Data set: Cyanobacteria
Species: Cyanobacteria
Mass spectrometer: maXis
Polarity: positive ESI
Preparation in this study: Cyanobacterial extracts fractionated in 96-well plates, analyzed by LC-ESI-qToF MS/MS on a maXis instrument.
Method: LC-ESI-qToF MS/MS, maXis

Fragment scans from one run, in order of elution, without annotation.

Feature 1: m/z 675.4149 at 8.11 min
over 30% | 349.2112	350.2155
5 to 30% | 119.0874	157.0992	175.1115	181.0819	187.1496	191.1485	201.1655	207.1426	217.1660	221.1463	227.1021	249.1529	328.2137	343.1909	346.2370	350.2629	369.1492	369.2409	371.1622	373.2073	377.8608	407.1434	465.2401	503.2914	659.4847	673.3692

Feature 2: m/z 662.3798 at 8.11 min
over 30% | 358.1586	359.1658
5 to 30% | 133.0941	137.9780	140.0052	155.9836	192.0218	195.0090	202.0432	204.0209	208.0242	220.9954	222.0262	255.0796	261.0628	262.0671	270.0984	270.2325	280.0365	299.0697	301.0934	311.1387	357.1713	360.1703	361.1690	374.1676	390.1477	441.1854

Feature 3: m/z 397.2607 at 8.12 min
over 30% | 120.9713	141.0765	145.1021	199.0710	201.0810	209.1009	210.0834	235.1685	267.1727	268.1201	274.1564	314.1653	332.2573	335.2933	338.0942	351.2286	354.1592	358.8333	359.1916	365.2025	375.2003	393.0678	394.2149	395.1223	395.2221

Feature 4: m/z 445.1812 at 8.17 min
over 30% | 194.0043	226.9463	249.0997	253.0637	264.9036	275.1228	282.1823	288.1365	307.1778	319.1873	337.2129	338.2040	384.1699	384.2596	387.1780	406.1524	406.3168	409.7419	442.3132	442.4197	443.1777	443.2951

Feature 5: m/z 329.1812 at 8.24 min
over 30% | 251.1437
5 to 30% | 103.0524	105.0694	106.0724	117.0892	123.1172	132.9863	147.0770	166.1026	185.0430	204.0922	207.1171	211.1058	221.1051	223.0982	235.0068	242.0794	247.0216	252.1501	267.2044	286.3080	287.3105	311.3357	313.2912	314.2571	327.0829	327.1649	327.2311

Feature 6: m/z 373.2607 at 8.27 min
over 30% | 128.0615	133.0849	151.0056	162.9701	183.9129	203.0470	211.1345	221.1493	226.9567	232.0989	237.1930	261.1561	273.1817	292.2394	304.9771	309.1130	314.3415	327.1977	336.1609	337.2163	340.6971	357.2815	358.0381	369.2450	370.1900	370.3627	371.1662	371.2491

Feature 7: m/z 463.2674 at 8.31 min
over 30% | 149.0458	187.9975	247.2062	257.9437	270.3047	311.1952	324.6578	325.2067	330.9201	376.8251	393.2021	394.9206	397.2715	398.2782	418.9908	419.8875	421.3488	460.7697	461.2612

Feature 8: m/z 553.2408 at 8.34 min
over 30% | 551.3513
5 to 30% | 158.9704	171.0556	241.0797	278.9514	282.8909	286.1067	301.1586	313.1848	351.9928	374.7871	418.8758	419.1833	420.1859	431.1472	451.2575	475.4644	486.8563	487.2008	489.1355	500.2503	504.2510	533.2608	536.2131	544.8331	550.3430	550.6273	551.2840

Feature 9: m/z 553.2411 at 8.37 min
over 30% | 551.3567
5 to 30% | 128.9502	157.0714	158.9628	270.2778	288.1435	288.9210	295.1208	358.1692	365.3080	373.9552	377.8718	405.1773	417.8783	418.8715	419.1760	420.1975	421.2005	435.1690	449.7788	467.5344	469.9171	477.3147	485.1952	529.4965	550.1929	550.3563	551.6300

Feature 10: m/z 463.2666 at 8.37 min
over 30% | 137.1328	209.9588	211.1023	213.1865	245.0574	266.0444	271.3127	287.1444	287.8226	309.1299	327.9299	355.0649	379.0797	415.8547	437.1641	452.2937	461.2531	461.3497

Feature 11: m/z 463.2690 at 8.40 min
over 30% | 166.0615	177.1189	212.9633	216.9257	217.9323	220.0941	225.0883	257.9372	299.1972	302.0717	303.1103	323.2929	357.2028	376.1994	378.9567	397.2700	423.8648	427.8773	461.3593

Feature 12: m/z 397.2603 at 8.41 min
over 30% | 395.2558
5 to 30% | 165.0962	171.1133	173.0793	185.1920	207.0971	247.8670	260.9281	261.9193	267.1078	281.1237	294.2301	303.1886	325.2319	327.2305	329.2461	334.0520	341.8705	351.9863	360.2902	394.2004	394.2439	395.1344	395.2095	395.3678
up to 5% | 319.1946	339.1968	344.2517
